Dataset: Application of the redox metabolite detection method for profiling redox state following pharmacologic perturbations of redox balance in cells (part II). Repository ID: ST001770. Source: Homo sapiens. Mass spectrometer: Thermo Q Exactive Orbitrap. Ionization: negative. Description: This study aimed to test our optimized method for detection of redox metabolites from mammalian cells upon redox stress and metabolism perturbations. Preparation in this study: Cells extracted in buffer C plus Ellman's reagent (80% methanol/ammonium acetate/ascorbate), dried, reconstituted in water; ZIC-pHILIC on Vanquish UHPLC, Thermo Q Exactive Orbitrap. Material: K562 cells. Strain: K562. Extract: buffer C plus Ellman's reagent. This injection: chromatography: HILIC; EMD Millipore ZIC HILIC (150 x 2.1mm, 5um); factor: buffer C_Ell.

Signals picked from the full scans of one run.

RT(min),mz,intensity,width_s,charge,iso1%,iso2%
15.42,192.920,1.1e5,173,-,-,-
15.42,176.942,8.2e4,237,-,-,-
15.45,91.022,7.0e5,18,-,-,-
15.45,166.055,3.8e5,348,-,-,-
15.45,220.900,5.7e4,82,-,-,-
15.49,94.981,7.9e5,11,-,-,-
15.49,121.030,5.7e5,15,-,-,-
15.49,89.024,2.8e5,9,-,-,-
15.49,224.916,1.5e5,240,-,-,-
15.60,213.982,4.7e5,26,1,7,5
15.67,74.994,6.7e4,263,-,-,-
15.71,94.981,8.3e5,9,-,-,-
15.71,128.035,6.1e5,13,-,-,-
15.71,96.970,5.6e5,11,-,-,-
15.74,121.030,5.7e5,11,-,-,-
15.74,94.993,3.3e5,28,-,-,-
15.74,78.959,1.2e5,123,-,-,-
15.78,444.948,2.7e5,24,1,17,13
15.85,245.954,1.2e5,21,-,-,-
15.89,94.981,8.0e5,24,-,-,-
15.89,143.108,4.8e5,33,-,-,-
15.93,96.970,5.0e5,20,-,-,-
15.93,112.988,7.0e4,33,-,-,-
16.00,121.030,5.6e5,15,-,-,-
16.00,94.993,3.7e5,11,-,-,-
16.07,115.077,2.7e5,37,-,-,-
16.15,91.022,7.4e5,13,1,3,-
16.36,94.981,7.9e5,18,-,-,-
16.36,94.993,3.9e5,24,-,-,-
16.40,91.022,7.2e5,22,-,-,-
16.40,128.035,6.0e5,9,-,-,-
16.40,121.030,5.9e5,7,-,-,-
16.40,143.108,4.9e5,37,-,-,-
16.40,90.971,3.1e5,33,-,-,-
16.44,96.970,4.9e5,31,-,-,-
16.47,140.966,6.1e4,250,-,-,-
16.51,94.993,4.0e5,13,-,-,-
16.55,94.981,8.2e5,26,-,-,-
16.55,121.030,5.3e5,11,-,-,-
16.62,115.077,2.7e5,46,-,-,-
16.66,121.030,4.6e5,7,-,-,-
16.66,90.971,3.0e5,13,-,-,-
16.69,128.035,5.6e5,9,-,-,-
16.73,172.971,1.5e5,228,-,-,-
16.73,112.988,6.7e4,114,-,-,-
16.80,128.035,5.0e5,9,-,-,-
16.80,154.960,9.2e4,112,-,-,-
16.84,156.943,2.7e5,250,-,-,-
16.88,94.993,4.8e5,13,-,-,-
16.91,121.030,4.6e5,18,-,-,-
16.91,87.045,1.3e5,42,-,-,-
16.95,94.981,7.5e5,22,-,-,-
16.95,91.022,7.3e5,24,-,-,-
16.95,180.958,7.0e4,230,-,-,-
16.98,168.961,6.1e4,204,-,-,-
17.02,156.949,6.7e4,243,-,-,-
17.09,121.030,4.6e5,13,-,-,-
17.09,328.926,7.0e4,83,-,-,-
17.17,254.919,1.3e5,187,-,-,-
17.20,91.022,7.4e5,15,-,-,-
17.20,143.108,4.9e5,59,-,-,-
17.20,73.030,2.5e5,33,-,-,-
17.20,250.948,1.4e5,196,-,-,-
17.24,115.077,2.7e5,20,-,-,-
17.28,121.030,5.0e5,9,-,-,-
17.35,90.971,3.0e5,13,-,-,-
17.39,80.965,1.9e5,53,-,-,-
17.42,157.087,7.5e4,352,-,-,-
17.46,91.022,7.4e5,15,-,-,-
17.50,94.993,4.9e5,31,-,-,-
17.53,90.971,2.9e5,24,-,-,-
17.57,120.972,1.6e5,204,-,-,-
17.64,91.022,6.7e5,11,-,-,-
17.68,121.030,4.4e5,11,-,-,-
17.72,96.970,3.2e5,9,-,-,-
17.72,122.968,2.2e5,204,-,-,-
17.82,115.077,2.7e5,26,-,-,-
17.82,395.969,1.1e5,34,1,17,14
17.82,396.961,5.7e4,32,1,26,-
17.86,91.022,7.2e5,20,1,3,-
17.86,128.035,5.2e5,24,-,-,-
17.86,143.108,4.9e5,22,-,-,-
17.86,90.971,2.8e5,50,-,-,-
17.86,89.024,2.4e5,26,-,-,-
17.90,96.970,3.4e5,15,-,-,-
17.92,394.966,7.0e5,32,-,-,-
17.93,94.981,7.0e5,9,-,-,-
18.04,115.076,2.3e5,13,-,-,-
18.04,335.017,6.6e4,112,1,14,-
18.08,143.108,4.3e5,9,-,-,-
18.08,234.945,6.5e4,74,-,-,-
18.12,94.981,6.8e5,7,-,-,-
18.15,121.030,3.9e5,9,-,-,-
18.19,94.993,5.4e5,26,-,-,-
18.19,73.030,2.3e5,42,-,-,-
18.23,91.022,7.4e5,15,-,-,-
18.23,128.035,5.1e5,20,-,-,-
18.23,89.024,2.9e5,9,-,-,-
18.23,87.045,1.2e5,83,-,-,-
18.23,262.908,1.1e5,167,-,-,-
